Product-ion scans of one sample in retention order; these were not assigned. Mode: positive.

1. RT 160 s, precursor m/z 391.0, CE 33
206.0 [4] 207.0 [100]

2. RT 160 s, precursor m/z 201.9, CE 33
102.0 [8] 145.1 [14] 155.0 [13] 156.1 [12] 159.0 [18] 173.0 [9] 174.0 [8] 183.0 [12] 184.2 [61] 185.1 [100]

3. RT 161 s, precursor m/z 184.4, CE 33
109.0 [13] 110.0 [100] 139.0 [2] 156.2 [1] 157.0 [2] 165.9 [6] 167.1 [37]

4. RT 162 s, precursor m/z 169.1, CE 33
137.0 [1] 139.1 [2] 141.1 [8] 150.1 [36] 151.0 [100] 152.0 [3]

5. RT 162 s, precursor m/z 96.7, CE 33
69.0 [1] 96.9 [100]

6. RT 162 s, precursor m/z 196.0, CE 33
138.0 [3] 163.1 [14] 163.8 [100] 177.1 [5] 178.0 [5] 179.0 [2] 181.2 [1] 181.9 [4]

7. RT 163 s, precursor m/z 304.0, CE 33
111.0 [3] 172.1 [3] 199.1 [23] 271.1 [2] 272.1 [1] 285.5 [6] 286.5 [32] 287.1 [100] 289.1 [1]

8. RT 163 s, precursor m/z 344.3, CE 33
327.2 [100]

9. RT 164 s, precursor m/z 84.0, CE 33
83.0 [4] 83.9 [100]

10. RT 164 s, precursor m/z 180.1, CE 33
132.0 [14] 133.0 [60] 134.0 [66] 135.1 [12] 147.1 [3] 148.0 [5] 151.1 [6] 161.0 [8] 161.9 [14] 162.9 [100]

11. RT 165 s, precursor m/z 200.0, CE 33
154.0 [100] 182.9 [9]

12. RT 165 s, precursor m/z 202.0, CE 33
154.0 [5] 155.0 [28] 156.0 [100] 157.0 [2] 183.9 [4] 184.9 [12]

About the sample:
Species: Nicotiana tabacum
Strain: White Burley
Material: leaf
Method: LC-MS positive ion mode, Thermo LTQ
Data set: M-CMV infected Nicotiana tabacum
